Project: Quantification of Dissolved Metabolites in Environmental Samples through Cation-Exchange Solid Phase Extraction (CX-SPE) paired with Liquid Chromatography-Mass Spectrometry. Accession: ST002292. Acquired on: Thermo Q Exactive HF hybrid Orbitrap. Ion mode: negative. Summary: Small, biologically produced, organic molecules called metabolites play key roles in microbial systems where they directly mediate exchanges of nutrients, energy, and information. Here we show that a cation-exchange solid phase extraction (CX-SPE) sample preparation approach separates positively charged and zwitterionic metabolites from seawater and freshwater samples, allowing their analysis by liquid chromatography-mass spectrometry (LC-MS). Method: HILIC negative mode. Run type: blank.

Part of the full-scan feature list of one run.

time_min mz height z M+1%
5.45 149.083 4.5e4 - -
5.45 151.039 3.9e4 - -
5.45 61.010 3.7e4 - -
5.45 151.051 3.6e4 - -
5.46 136.942 4.2e4 - -
5.46 269.103 3.7e4 - -
5.48 187.007 2.3e5 - -
5.48 167.836 6.3e4 - -
5.48 78.973 4.4e4 - -
5.48 109.028 3.6e4 - -
5.49 79.956 2.0e5 - -
5.49 61.010 4.5e4 - -
5.49 227.057 3.6e4 - -
5.51 211.277 5.1e4 - -
5.51 241.085 4.1e4 - -
5.54 161.035 9.4e4 - -
5.54 126.904 4.4e4 - -
5.56 61.998 7.1e4 - -
5.56 207.050 3.8e4 - -
5.57 185.154 4.0e4 - -
5.57 205.050 4.0e4 - -
5.60 179.057 1.9e5 - -
5.60 202.073 1.8e5 - -
5.60 160.062 1.6e5 - -
5.60 200.094 1.4e5 - -
5.60 225.089 1.3e5 - -
5.60 107.037 9.8e4 - -
5.60 94.040 8.9e4 - -
5.60 129.060 7.2e4 - -
5.60 193.073 4.8e4 - -
5.60 112.051 4.5e4 - -
5.60 115.026 4.5e4 - -
5.60 199.062 4.2e4 - -
5.60 205.073 4.1e4 - -
5.62 134.020 5.5e4 - -
5.64 61.004 4.9e4 - -
5.64 241.218 4.7e4 - -
5.65 229.063 7.1e4 - -
5.65 61.017 6.7e4 - -
5.65 239.113 4.9e4 - -
5.67 167.053 1.1e5 - -
5.67 141.001 1.0e5 - -
5.68 227.057 3.9e4 - -
5.70 101.023 8.4e4 - -
5.70 113.060 5.6e4 - -
5.70 124.001 4.3e4 - -
5.70 99.044 4.1e4 - -
5.71 93.017 3.6e4 - -
5.73 154.014 1.4e5 - -
5.74 61.027 5.7e4 - -
5.76 61.016 3.7e4 - -
5.78 381.204 1.3e5 - -
5.78 221.154 6.9e4 - -
5.78 202.991 6.0e4 - -
5.78 94.962 4.5e4 - -
5.79 100.003 4.2e4 - -
5.79 164.057 4.2e4 - -
5.84 386.183 3.7e4 - -
5.86 125.071 3.7e4 - -
5.86 145.983 3.6e4 - -
5.87 169.834 6.6e4 - -
5.87 196.025 5.6e4 - -
5.90 122.035 2.0e5 - -
5.90 61.017 8.3e4 - -
5.90 63.999 7.3e4 - -
5.90 216.497 4.0e4 - -
5.93 226.010 5.2e4 - -
5.93 94.963 4.2e4 - -
5.93 153.981 4.0e4 - -
5.95 135.970 4.1e4 - -
5.97 97.040 1.8e5 - -
5.97 84.019 1.5e5 - -
5.97 107.037 1.5e5 - -
5.97 119.024 1.4e5 - -
5.97 94.040 1.3e5 - -
5.97 169.052 1.1e5 - -
5.97 117.045 1.1e5 - -
5.97 92.032 1.1e5 - -
5.97 146.046 9.2e4 - -
5.97 243.100 9.1e4 - -
5.97 191.009 8.7e4 - -
5.97 176.082 8.6e4 - -
5.97 117.019 8.1e4 - -
5.97 149.082 7.8e4 - -
5.97 93.045 7.8e4 - -
5.97 252.100 6.6e4 - -
5.97 200.057 6.6e4 - -
5.97 176.094 6.0e4 - -
5.97 108.044 6.0e4 - -
5.97 112.051 5.9e4 - -
5.97 137.071 5.3e4 - -
5.97 131.043 4.9e4 - -
5.97 151.051 4.9e4 - -
5.97 131.061 4.7e4 - -
5.97 182.047 4.6e4 - -
5.97 149.054 4.5e4 - -
5.97 180.077 4.4e4 - -
5.97 257.116 4.4e4 - -
5.97 192.089 4.1e4 - -
5.97 129.045 4.0e4 - -
5.97 215.068 3.8e4 - -
5.97 134.046 3.6e4 - -
5.98 171.831 4.9e4 - -
5.98 225.077 4.9e4 - -
5.98 168.030 4.8e4 - -
5.98 247.061 3.8e4 - -
6.00 164.035 2.7e5 - -
6.00 76.987 1.1e5 - -
6.00 95.060 7.8e4 - -
6.00 176.057 6.2e4 - -
6.00 152.071 5.7e4 - -
6.00 198.954 3.9e4 - -
6.00 254.104 3.8e4 - -
6.01 138.066 2.6e5 - -
6.01 93.008 2.6e5 - -
6.01 108.019 2.3e5 - -
6.01 67.029 2.1e5 - -
6.01 99.019 2.0e5 - -
6.01 202.073 2.0e5 - -
6.01 200.094 1.8e5 - -
6.01 111.019 1.4e5 - -
6.01 151.062 1.2e5 - -
6.01 98.035 9.5e4 - -
6.01 158.072 9.2e4 - -
6.01 164.046 8.9e4 - -
6.01 96.008 8.6e4 - -
6.01 193.073 6.1e4 - -
6.01 215.129 5.9e4 - -
6.01 241.085 5.6e4 - -
6.01 94.004 5.4e4 - -
6.01 139.062 4.6e4 - -
6.01 135.019 4.6e4 - -
6.01 119.048 4.3e4 - -
6.01 220.084 3.9e4 - -
6.01 203.057 3.8e4 - -
6.01 119.036 3.7e4 - -
6.03 135.067 2.7e5 - -
6.03 198.078 2.7e5 - -
6.03 146.072 2.6e5 - -
6.03 144.056 2.4e5 - -
6.03 134.071 2.4e5 - -
6.03 189.078 2.4e5 - -
6.03 149.046 2.3e5 - -
6.03 173.083 2.3e5 - -
6.03 116.024 2.3e5 - -
6.03 65.997 2.1e5 - -
6.03 161.046 1.8e5 - -
6.03 190.073 1.8e5 - -
6.03 174.078 1.8e5 - -
6.03 121.040 1.8e5 - -
6.03 89.013 1.7e5 - -
6.03 161.083 1.7e5 - -
6.03 160.051 1.7e5 - -
6.03 187.062 1.6e5 - -
6.03 185.083 1.6e5 - -
6.03 119.060 1.6e5 - -
6.03 104.024 1.5e5 - -
6.03 210.078 1.5e5 - -
6.03 160.062 1.4e5 - -
6.03 225.089 1.4e5 - -
6.03 133.040 1.4e5 - -
6.03 135.055 1.4e5 - -
6.03 69.008 1.3e5 - -
6.03 216.089 1.2e5 - -
6.03 183.067 1.2e5 - -
6.03 158.046 1.2e5 - -
6.03 148.062 1.2e5 - -
6.03 165.077 1.2e5 - -
6.03 125.035 1.1e5 - -
6.03 191.094 1.1e5 - -
6.03 146.035 1.1e5 - -
6.03 201.078 1.1e5 - -
6.03 174.067 1.1e5 - -
6.03 142.040 1.1e5 - -
6.03 156.056 1.0e5 - -
6.03 203.093 1.0e5 - -
6.03 204.089 1.0e5 - -
6.03 188.094 9.6e4 - -
6.03 115.029 9.5e4 - -
6.03 135.030 9.1e4 - -
6.03 155.035 9.0e4 - -
6.03 228.089 9.0e4 - -
6.03 79.029 9.0e4 - -
6.03 188.057 8.9e4 - -
6.03 199.073 8.4e4 - -
6.03 164.082 8.3e4 - -
6.03 227.105 8.2e4 - -
6.03 201.089 8.1e4 - -
6.03 147.030 8.0e4 - -
6.03 211.074 7.8e4 - -
6.03 76.003 7.8e4 - -
6.03 239.106 7.6e4 - -
6.03 138.030 7.3e4 - -
6.03 117.020 7.3e4 - -
6.03 237.090 7.2e4 - -
6.03 230.105 6.9e4 - -
6.03 229.084 6.9e4 - -
6.03 191.057 6.8e4 - -
6.03 170.046 6.7e4 - -
6.03 122.071 6.3e4 - -
